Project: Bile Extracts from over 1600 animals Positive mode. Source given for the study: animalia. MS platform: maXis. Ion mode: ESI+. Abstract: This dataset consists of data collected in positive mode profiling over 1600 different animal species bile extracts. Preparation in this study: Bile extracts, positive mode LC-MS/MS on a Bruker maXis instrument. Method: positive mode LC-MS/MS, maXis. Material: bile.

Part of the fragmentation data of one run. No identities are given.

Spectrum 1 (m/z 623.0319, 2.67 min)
**> 33 %** 477.9903 540.0066 558.0165 623.0317
**8–33 %** 393.9667 413.9784 415.9675 455.9897 475.9917 541.0103

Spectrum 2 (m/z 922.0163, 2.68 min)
**> 33 %** 301.0723 922.0092
**≤ 8 %** 226.0188 302.0697 303.0755 677.9781 790.0031

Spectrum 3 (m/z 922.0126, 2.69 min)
**> 33 %** 922.0125
**8–33 %** 301.0721
**≤ 8 %** 300.9963 302.0723 303.0717 421.2010 421.2289 644.0101 789.9545 790.0082

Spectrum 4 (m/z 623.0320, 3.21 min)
**> 33 %** 540.0060 623.0322
**8–33 %** 331.9514 393.9678 413.9765 415.9733 455.9886 475.9907 477.9886 558.0172

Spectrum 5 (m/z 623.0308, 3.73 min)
**> 33 %** 477.9878 540.0051 558.0155 623.0312
**8–33 %** 331.9525 393.9689 413.9748 415.9716 455.9840 475.9946

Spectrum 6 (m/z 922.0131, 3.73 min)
**> 33 %** 922.0165
**≤ 8 %** 130.0701 244.0825 283.1321 288.9223 334.1342 416.1793 671.2206 677.6302 790.0129

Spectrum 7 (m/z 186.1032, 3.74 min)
**> 33 %** 171.0812 186.1019
**8–33 %** 103.0563 130.0684 143.0571 159.0951 170.0684 184.0854
**≤ 8 %** 144.0670 172.0666

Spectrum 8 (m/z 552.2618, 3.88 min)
**> 33 %** 148.0049 516.2379
**8–33 %** 149.0044 184.0701 409.2313 427.2465 498.2272 518.2426 534.2439 536.2547

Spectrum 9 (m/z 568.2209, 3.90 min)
**> 33 %** 568.2273
**8–33 %** 148.0028 184.0716 195.0968 516.2372 534.2152 550.2252 552.1984 552.2249
**≤ 8 %** 184.0437

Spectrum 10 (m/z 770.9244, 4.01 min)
**> 33 %** 478.2614 496.2718 514.2840
**8–33 %** 335.2355 353.2457 460.2503 479.2632 497.2750 498.2717 515.2856

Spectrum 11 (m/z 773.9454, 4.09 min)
**> 33 %** 462.2659 480.2763
**8–33 %** 337.2506 463.2690 464.2667 481.2801 498.2875 499.2899 516.2970
**≤ 8 %** 338.2555

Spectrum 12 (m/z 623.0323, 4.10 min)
**> 33 %** 477.9883 540.0053 623.0314
**8–33 %** 393.9694 413.9755 415.9706 455.9871 475.9938 541.0087 558.0174

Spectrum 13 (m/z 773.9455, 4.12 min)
**> 33 %** 462.2656 480.2759
**8–33 %** 337.2508 463.2691 464.2667 481.2797 498.2865 499.2891 516.2979
**≤ 8 %** 482.2780

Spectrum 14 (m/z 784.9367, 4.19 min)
**> 33 %** 462.2646 480.2758 538.2798
**8–33 %** 337.2505 413.2653 463.2697 481.2818 498.2867 520.2709 539.2839

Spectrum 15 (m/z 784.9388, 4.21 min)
**> 33 %** 462.2658 480.2770 538.2803
**8–33 %** 337.2516 413.2667 463.2688 498.2877 502.2625 520.2709 539.2797

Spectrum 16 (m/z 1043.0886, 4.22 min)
**> 33 %** 462.2663 480.2764 498.2868 516.2986 538.2807 1031.5955 1032.6000
**8–33 %** 463.2698 499.2907 539.2839

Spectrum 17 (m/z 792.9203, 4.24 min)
**> 33 %** 462.2653
**8–33 %** 337.2480 463.2726 464.2674 480.2734 481.2805 498.2842 500.2161 538.2812
**≤ 8 %** 518.2227

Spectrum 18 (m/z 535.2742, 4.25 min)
**> 33 %** 337.2512 462.2657
**8–33 %** 148.0035 395.2525 413.2648 463.2702 484.2500 500.2113 502.2574 520.2726

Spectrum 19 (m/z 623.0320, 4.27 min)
**> 33 %** 477.9898 540.0062 558.0169 623.0317
**8–33 %** 393.9699 413.9767 415.9727 455.9847 475.9941 541.0087

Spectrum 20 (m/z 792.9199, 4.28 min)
**> 33 %** 462.2657
**8–33 %** 337.2527 463.2709 480.2775 481.2823 498.2896 500.2153 538.2784
**≤ 8 %** 464.2680 554.2447

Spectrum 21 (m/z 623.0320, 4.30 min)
**> 33 %** 477.9892 540.0052 558.0173 623.0317
**8–33 %** 331.9536 393.9692 413.9766 415.9707 455.9857 475.9937

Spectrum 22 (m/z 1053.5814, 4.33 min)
**> 33 %** 538.2805
**8–33 %** 462.2648 480.2746 498.2863 516.3002 520.2699 539.2847 1053.5684
**≤ 8 %** 463.2797 540.2829

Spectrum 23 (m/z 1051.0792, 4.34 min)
**> 33 %** 538.2833
**8–33 %** 462.2657 480.2742 498.2864 516.2987 520.2681 539.2830 540.2863 1031.5929
**≤ 8 %** 499.2969

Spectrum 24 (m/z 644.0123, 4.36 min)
**> 33 %** 554.2469
**8–33 %** 555.2485 556.2421 572.2501
**≤ 8 %** 184.0748 462.2392 462.2652 536.2370 554.1227 572.1641

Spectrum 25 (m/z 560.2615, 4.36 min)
**> 33 %** 560.2640
**8–33 %** 337.2470 506.2338
**≤ 8 %** 244.0230 524.2377 536.2322 554.2449 555.2562 558.2151 558.2561

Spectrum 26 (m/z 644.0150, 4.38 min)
**> 33 %** 554.2462 555.2494
**8–33 %** 556.2452 572.2370
**≤ 8 %** 130.0655 462.2965 463.2487 554.1094 555.1606 572.2753

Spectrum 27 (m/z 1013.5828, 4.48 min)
**> 33 %** 462.2605 480.2718 498.2863
**8–33 %** 337.2556 462.2211 481.2861 499.2868 520.2761 554.2558 560.2639

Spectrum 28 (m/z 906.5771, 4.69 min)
**> 33 %** 464.2825
**8–33 %** 465.2861 482.2948
**≤ 8 %** 339.2672 466.2798 483.2933 500.2975 501.3124

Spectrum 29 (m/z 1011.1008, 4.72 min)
**> 33 %** 464.2806 482.2889 500.3044 522.2854
**8–33 %** 465.2852 483.2978 501.3035 523.2886 524.2888 999.6068

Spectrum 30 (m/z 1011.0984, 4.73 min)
**> 33 %** 464.2815 482.2921 500.3036 522.2850
**8–33 %** 465.2868 483.2960 501.3061 523.2914 524.2890 999.5988

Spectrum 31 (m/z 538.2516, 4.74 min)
**> 33 %** 538.2525
**8–33 %** 502.2331 520.2330
**≤ 8 %** 184.0756 413.2637 502.1546 503.2256 521.2025 521.2428 522.2499

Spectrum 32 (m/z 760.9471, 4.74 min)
**> 33 %** 464.2804 522.2858
**8–33 %** 397.2673 465.2845 466.2870 482.2936 486.2646 500.2950 504.2750 523.2863

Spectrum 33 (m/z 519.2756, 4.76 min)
**> 33 %** 148.0035 464.2820 486.2631 504.2738
**8–33 %** 208.0648 339.2692 361.2472 397.2700 465.2852 502.2297

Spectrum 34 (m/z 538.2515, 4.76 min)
**> 33 %** 538.2501
**8–33 %** 184.0685 502.2264 520.2375 521.2497
**≤ 8 %** 148.0066 150.0067 503.2275 518.2085 521.1745

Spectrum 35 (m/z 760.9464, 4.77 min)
**> 33 %** 464.2823 522.2841
**8–33 %** 397.2729 465.2879 482.2911 486.2630 500.3062 504.2743 505.2763 523.2903

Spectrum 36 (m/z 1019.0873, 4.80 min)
**> 33 %** 464.2799 500.3033 522.2860
**8–33 %** 462.2628 465.2858 482.2921 501.3081 504.2727 523.2860
**≤ 8 %** 480.2762

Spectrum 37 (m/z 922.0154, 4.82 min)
**> 33 %** 922.0112
**≤ 8 %** 423.2393 464.2633 464.3095 465.2738 482.2697 538.2332 544.2524 677.9667 790.0139

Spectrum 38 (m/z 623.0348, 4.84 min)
**> 33 %** 477.9929 540.0054 623.0321
**8–33 %** 393.9702 413.9756 415.9724 455.9856 475.9934 541.0090 558.0169

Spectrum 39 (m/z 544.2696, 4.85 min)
**> 33 %** 544.2662
**8–33 %** 526.2598
**≤ 8 %** 184.0726 339.2634 508.2243 520.2342 527.2719 538.2571 539.2598 542.2067

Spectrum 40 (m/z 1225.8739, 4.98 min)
**> 33 %** 355.2616 373.2715
**8–33 %** 356.2645 374.2751 391.2841 817.5830 818.5858
**≤ 8 %** 375.2800 799.5724 800.5764

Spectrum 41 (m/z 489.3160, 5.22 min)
**> 33 %** 427.3128 471.3065 489.3132
**8–33 %** 184.0700 428.3249 443.3169 445.3224 472.3157
**≤ 8 %** 428.2872 431.2932

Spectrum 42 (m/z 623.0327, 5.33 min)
**> 33 %** 477.9908 540.0065 558.0197 623.0319
**8–33 %** 393.9673 413.9750 415.9748 455.9895 475.9948 541.0112

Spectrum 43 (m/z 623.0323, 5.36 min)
**> 33 %** 477.9883 540.0072 558.0175 623.0348
**8–33 %** 393.9715 413.9750 415.9702 455.9904 475.9929 541.0082

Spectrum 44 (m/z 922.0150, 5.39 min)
**> 33 %** 282.2793 922.0182
**8–33 %** 283.2800
**≤ 8 %** 104.1097 252.2718 300.2896

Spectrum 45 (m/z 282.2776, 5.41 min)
**> 33 %** 252.2674 264.2659 282.2761
**8–33 %** 253.2711 262.2547
**≤ 8 %** 95.0843 109.0997 236.2293 252.2072 265.2723

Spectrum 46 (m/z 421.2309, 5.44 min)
**> 33 %** 146.9803 221.0513 321.1401 421.2270
**8–33 %** 119.0862 141.0882 184.0658 203.0401 222.0653 322.1512

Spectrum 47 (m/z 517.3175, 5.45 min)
**> 33 %** 184.0731 463.2830 464.2832
**8–33 %** 159.1195 173.1309 199.1418 213.1645 255.2148 365.3222 383.3286

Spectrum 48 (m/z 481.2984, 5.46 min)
**> 33 %** 184.0725
**8–33 %** 104.1081 213.1670 215.1777 227.1772 365.3161 366.3233 383.3297 463.2792 464.2931

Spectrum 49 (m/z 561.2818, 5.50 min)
**> 33 %** 142.9370 561.2864
**8–33 %** 441.3353
**≤ 8 %** 142.9058 147.9869 365.3157 442.3266 461.2988 463.2812 559.2604

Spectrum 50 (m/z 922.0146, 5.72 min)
**> 33 %** 922.0128
**8–33 %** 104.1053 483.2469 542.3220
**≤ 8 %** 146.9728 484.2589 499.2502 500.2415 507.2644 520.3532

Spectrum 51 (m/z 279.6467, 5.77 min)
**> 33 %** 184.0736
**8–33 %** 104.1053 112.9943 124.9982 149.0089 190.9606 216.9777 228.9769 246.9895 258.0404

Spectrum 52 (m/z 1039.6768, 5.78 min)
**> 33 %** 184.0738 520.3391 544.3342
**8–33 %** 104.1066 483.2507 496.3388 521.3439 542.3204 566.2988 566.3190

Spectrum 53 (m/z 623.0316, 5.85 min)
**> 33 %** 477.9904 540.0075 623.0302
**8–33 %** 331.9551 393.9681 413.9765 415.9676 455.9878 475.9946 558.0171

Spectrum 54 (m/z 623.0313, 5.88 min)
**> 33 %** 477.9927 540.0051 623.0305
**8–33 %** 393.9682 413.9814 415.9603 455.9891 475.9953 541.0027 558.0144

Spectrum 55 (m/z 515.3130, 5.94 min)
**> 33 %** 459.2465
**8–33 %** 104.1064 146.9818 313.2730
**≤ 8 %** 460.2374

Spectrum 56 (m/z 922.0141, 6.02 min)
**> 33 %** 544.3355 922.0146
**8–33 %** 104.1090 184.0697 485.2526 522.3248 545.3466
**≤ 8 %** 459.2363 486.2535 790.0302

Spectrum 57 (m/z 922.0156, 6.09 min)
**> 33 %** 922.0137
**8–33 %** 104.1079 184.0729 485.2728 544.3397
**≤ 8 %** 104.0822 184.0512 258.1021 474.8383 518.3117

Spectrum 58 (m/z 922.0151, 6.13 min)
**> 33 %** 922.0143
**8–33 %** 104.1082 184.0696 485.2681 544.2921
**≤ 8 %** 473.2576 532.3118 532.3484 544.3402 545.3500

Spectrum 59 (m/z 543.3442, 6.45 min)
**> 33 %** 487.2773
**8–33 %** 104.1066 146.9810 341.3034
**≤ 8 %** 184.0713 488.2824

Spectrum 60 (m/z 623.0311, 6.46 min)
**> 33 %** 475.9937 477.9902 540.0040 558.0155 623.0331
**8–33 %** 331.9540 393.9684 413.9713 415.9711 455.9893

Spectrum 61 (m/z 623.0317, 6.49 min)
**> 33 %** 477.9879 540.0079 558.0150 623.0342
**8–33 %** 331.9521 393.9669 413.9728 455.9906 475.9973 541.0068

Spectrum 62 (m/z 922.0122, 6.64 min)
**> 33 %** 922.0143
**8–33 %** 301.1376
**≤ 8 %** 146.9814 184.0846 270.9772 275.0809 302.1484 319.1357 421.2236 864.0760

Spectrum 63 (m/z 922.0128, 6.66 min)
**> 33 %** 922.0165
**8–33 %** 184.0734 301.1383
**≤ 8 %** 104.1047 105.1169 204.0836 302.1422 772.7181 789.9918 919.4623

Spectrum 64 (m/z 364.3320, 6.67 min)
**> 33 %** 364.3292
**8–33 %** 126.0638 139.0741
**≤ 8 %** 135.0022 140.0814 238.8881 294.2965 295.3186 297.0593 337.3449

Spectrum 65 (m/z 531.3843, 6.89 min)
**> 33 %** 531.3865
**≤ 8 %** 134.9955 184.0717 203.1401 311.2579 343.3073 411.1625 487.3471

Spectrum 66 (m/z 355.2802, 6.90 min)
**> 33 %** 355.2838
**8–33 %** 149.0604
**≤ 8 %** 96.9965 100.0767 123.0447 160.9716 188.9682 337.6548

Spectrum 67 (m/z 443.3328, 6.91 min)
**> 33 %** 443.3318
**8–33 %** 177.1641 178.1660
**≤ 8 %** 109.1039 119.0883 121.1012 149.1286 161.1373 203.1702 215.1285

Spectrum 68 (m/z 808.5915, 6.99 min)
**> 33 %** 146.9823 184.0727
**8–33 %** 603.4901 603.5332 604.5325 625.5154 626.5143 749.5190 750.4949
**≤ 8 %** 184.0285

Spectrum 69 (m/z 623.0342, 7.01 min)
**> 33 %** 477.9904 540.0048 558.0137 623.0318
**8–33 %** 331.9556 393.9680 413.9795 415.9740 455.9893 475.9957

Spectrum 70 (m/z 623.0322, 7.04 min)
**> 33 %** 540.0046 558.0171 623.0306
**8–33 %** 331.9478 393.9701 413.9839 415.9694 455.9879 475.9937 477.9850

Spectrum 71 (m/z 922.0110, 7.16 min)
**> 33 %** 922.0026
**8–33 %** 135.0009 146.9835 301.1381
**≤ 8 %** 264.2740 310.8841 373.2097 723.4996 789.9957 790.0338

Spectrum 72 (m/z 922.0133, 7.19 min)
**> 33 %** 922.0074
**8–33 %** 135.0044 301.1337 349.1986 782.5421
**≤ 8 %** 184.0766 204.0840 625.5165 789.9485 808.6083

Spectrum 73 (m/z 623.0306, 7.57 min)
**> 33 %** 477.9899 540.0058 558.0165 623.0340
**8–33 %** 331.9512 393.9707 413.9747 415.9662 455.9864 475.9980

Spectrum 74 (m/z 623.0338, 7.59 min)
**> 33 %** 540.0060 623.0316
**8–33 %** 393.9741 413.9746 415.9720 455.9878 475.9925 477.9844 541.0065 558.0101

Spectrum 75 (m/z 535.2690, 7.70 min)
**> 33 %** 535.2697
**8–33 %** 463.2859
**≤ 8 %** 135.0044 225.0243 351.0912 463.2434 476.2564 492.2615 507.2689 508.2927

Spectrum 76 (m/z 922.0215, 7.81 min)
**> 33 %** 922.0173
**8–33 %** 146.9854 270.9749 599.4946 723.4750 782.5647 783.5703
**≤ 8 %** 134.9984 184.0715 301.1421

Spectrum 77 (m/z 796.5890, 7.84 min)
**> 33 %** 146.9787 184.0716
**8–33 %** 135.0070 200.9544 591.5436 613.4576 613.5207 614.5273 737.5105
**≤ 8 %** 466.9011

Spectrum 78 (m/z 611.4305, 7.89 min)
**> 33 %** 611.4315
**8–33 %** 200.9538 201.0675
**≤ 8 %** 135.0058 146.9867 162.0455 264.2688 335.1997 609.3279 609.3718

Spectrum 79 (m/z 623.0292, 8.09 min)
**> 33 %** 477.9894 540.0047 623.0275
**8–33 %** 331.9572 393.9722 413.9728 415.9644 455.9760 475.9956 558.0184

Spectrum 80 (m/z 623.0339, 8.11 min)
**> 33 %** 477.9889 540.0095 623.0284
**8–33 %** 331.9526 393.9743 413.9703 415.9718 455.9903 475.9971 558.0095

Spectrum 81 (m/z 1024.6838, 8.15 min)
**> 33 %** 264.2687 520.5062
**8–33 %** 265.2707 282.2801 502.4993 521.5103
**≤ 8 %** 135.0050 252.2747 503.5080 682.5421

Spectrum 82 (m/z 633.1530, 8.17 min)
**> 33 %** 633.1483
**8–33 %** 226.9533
**≤ 8 %** 133.0819 145.0271 174.9542 218.0775 218.9168 265.2728 294.8375

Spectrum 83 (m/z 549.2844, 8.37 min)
**> 33 %** 549.2805
**8–33 %** 252.8715
**≤ 8 %** 96.0862 134.9962 150.1010 184.0726 184.8802 443.2558 490.0161 521.2891

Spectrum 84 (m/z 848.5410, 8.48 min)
**> 33 %** 146.9836 184.0746 721.4850 780.5443
**8–33 %** 597.4888 721.4370 722.4678 781.5688 782.5452 782.5852

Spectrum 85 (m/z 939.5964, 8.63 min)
**> 33 %** 939.6030
**8–33 %** 226.9513
**≤ 8 %** 134.9996 146.9852 200.9500 216.9232 270.9807 937.5258 937.5733 937.6298

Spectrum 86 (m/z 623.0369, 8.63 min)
**> 33 %** 393.9766 540.0021 558.0157 623.0280
**8–33 %** 216.9218 413.9764 415.9680 455.9893 475.9908 477.9890

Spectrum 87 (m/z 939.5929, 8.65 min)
**> 33 %** 939.5928
**8–33 %** 184.0763 226.9497 270.9750
**≤ 8 %** 134.9998 146.9846 200.9433 336.9167 395.0085 780.5587

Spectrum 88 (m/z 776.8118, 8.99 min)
**> 33 %** 146.9804 184.0719 721.4748
**8–33 %** 135.0023 185.0834 200.9436 310.9248 336.9222 575.5104 597.4918

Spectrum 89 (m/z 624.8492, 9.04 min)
**> 33 %** 622.0286
**8–33 %** 216.9257 226.9537 477.9863 540.0063 623.0316
**≤ 8 %** 158.9615 393.9712 475.9922 558.0136

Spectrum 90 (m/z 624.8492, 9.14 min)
**> 33 %** 622.0283
**8–33 %** 158.9619 216.9209 218.9221 226.9515 477.9720 539.9998 623.0321
**≤ 8 %** 351.9532 455.9842

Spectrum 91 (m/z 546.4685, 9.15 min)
**> 33 %** 134.9969 158.9594 216.9235 218.9267 226.9559
**8–33 %** 106.9511 184.8863 204.9698 226.8666 321.1516

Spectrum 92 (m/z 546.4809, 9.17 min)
**> 33 %** 546.4772
**8–33 %** 158.9622 200.9545 216.9175
**≤ 8 %** 135.0029 218.8879 226.9477 275.8374 296.8905 421.2443

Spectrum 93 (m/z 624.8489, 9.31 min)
**> 33 %** 622.0271
**8–33 %** 158.9672 216.9251 218.9178 226.9517 540.0113 622.9955 623.0342
**≤ 8 %** 393.9767 477.9785

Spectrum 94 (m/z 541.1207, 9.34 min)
**> 33 %** 135.0036 200.9510 264.2673 541.1165
**8–33 %** 252.2752 265.2720 282.2818
**≤ 8 %** 256.2639 266.2803 270.9691

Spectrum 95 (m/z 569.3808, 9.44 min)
**> 33 %** 158.9656 226.9521
**8–33 %** 135.0025 162.0477 164.9143 200.9562 311.2781 421.2188 457.2516 569.3776

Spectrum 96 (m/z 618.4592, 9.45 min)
**> 33 %** 216.9191 540.0015 560.4998 561.4919
**8–33 %** 158.9671 218.9171 226.9487 455.9844 477.9855 558.0247

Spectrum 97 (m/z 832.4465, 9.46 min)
**> 33 %** 226.9521
**8–33 %** 158.9658 200.9566 216.9227 218.9169 294.9361 560.4974
**≤ 8 %** 158.9368 227.9536 362.9198

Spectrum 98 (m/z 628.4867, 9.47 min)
**> 33 %** 560.5054 561.5053
**8–33 %** 134.9991 158.9671 216.9243 218.9160 226.9552 562.4895
**≤ 8 %** 560.3529 560.4051

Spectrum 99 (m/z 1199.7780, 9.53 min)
**> 33 %** 1199.7750
**8–33 %** 226.9525 421.2344
**≤ 8 %** 216.8886 216.9253 226.9104 352.9030 488.8494 498.8900 562.4511

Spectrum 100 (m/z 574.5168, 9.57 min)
**> 33 %** 574.5212
**8–33 %** 134.9975 158.9644 176.0696
**≤ 8 %** 95.0886 177.0051 218.9066 244.9646 244.9821 280.9977

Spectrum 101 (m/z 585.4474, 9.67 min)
**> 33 %** 585.4481
**8–33 %** 132.9869 158.9624 176.0679 200.9579 216.9247 226.9502 529.3875
**≤ 8 %** 135.0031 256.9184

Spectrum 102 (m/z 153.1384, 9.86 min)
**> 33 %** 153.1413
**8–33 %** 96.0816 125.1066
**≤ 8 %** 97.0836 98.0829 111.0547 111.0912

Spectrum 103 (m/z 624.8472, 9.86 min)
**> 33 %** 216.9205 226.9511 622.0287
**8–33 %** 158.9688 200.9475 218.9231 477.9950 540.0123 623.0328
**≤ 8 %** 331.9600

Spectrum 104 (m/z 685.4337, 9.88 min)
**> 33 %** 685.4343
**≤ 8 %** 216.9195

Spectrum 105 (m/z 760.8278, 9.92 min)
**> 33 %** 184.0737 216.9227 226.9504 352.8999
**8–33 %** 101.0687 158.9613 185.0730 200.9511 218.9155 421.2185

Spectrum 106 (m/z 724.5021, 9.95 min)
**> 33 %** 588.5305 685.4334 686.4292
**8–33 %** 226.9471 589.5272
**≤ 8 %** 216.9173 588.4251 589.4705 590.5321 687.4473

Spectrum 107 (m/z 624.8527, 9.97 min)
**> 33 %** 216.9245 226.9518 622.0265
**8–33 %** 158.9627 218.9174 270.9735 352.8993 540.0027 623.0323
**≤ 8 %** 413.9861

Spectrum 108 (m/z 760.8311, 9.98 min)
**> 33 %** 184.0738 216.9225 226.9518
**8–33 %** 158.9622 200.9457 218.9211 352.8952 362.9241 421.2349
**≤ 8 %** 420.8889

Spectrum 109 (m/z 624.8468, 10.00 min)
**> 33 %** 158.9617 216.9193 226.9529 622.0258
**8–33 %** 218.9321 421.2302 477.9751 540.0050 557.9973 623.0383

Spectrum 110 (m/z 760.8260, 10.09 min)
**> 33 %** 184.0732 216.9207 226.9487
**8–33 %** 158.9641 218.9216 294.9401 352.8946 362.9246 421.2314
**≤ 8 %** 270.9785

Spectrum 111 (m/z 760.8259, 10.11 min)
**> 33 %** 184.0721 216.9186 226.9517
**8–33 %** 158.9664 218.9185 270.9727 294.9372 352.8930 421.2201 430.9142

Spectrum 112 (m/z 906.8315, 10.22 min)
**> 33 %** 226.9529 362.9246
**8–33 %** 158.9632 200.9474 216.9235 270.9788 294.9443 430.9090 498.8904
**≤ 8 %** 437.1994

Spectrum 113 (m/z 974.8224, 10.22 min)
**> 33 %** 226.9499 362.9276
**8–33 %** 158.9607 216.9245 226.9014 270.9547 270.9792 294.9427 430.9129 498.9084

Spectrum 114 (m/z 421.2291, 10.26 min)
**> 33 %** 146.9805 221.0525 321.1398 421.2263
**8–33 %** 158.9624 203.0435 322.1385
**≤ 8 %** 146.9382 164.9902 216.9201

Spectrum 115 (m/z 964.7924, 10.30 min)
**> 33 %** 216.9235 226.9497 420.8788
**8–33 %** 158.9629 270.9768 294.9393 352.8918 354.8860 362.9242 430.8898

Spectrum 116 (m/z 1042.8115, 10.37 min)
**> 33 %** 226.9310 226.9537 430.9089
**8–33 %** 200.9561 270.9617 294.9433 362.9228 420.9040 498.9005 566.9027

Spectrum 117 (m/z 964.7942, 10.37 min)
**> 33 %** 226.9532
**8–33 %** 158.9664 216.9196 294.9406 352.8952 420.8665 421.2140 430.8973
**≤ 8 %** 354.8783 362.9236

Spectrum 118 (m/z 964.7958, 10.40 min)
**> 33 %** 226.9509
**8–33 %** 135.0016 158.9615 216.9246 270.9712 294.9419 352.8981 362.9220 420.8849 430.8996
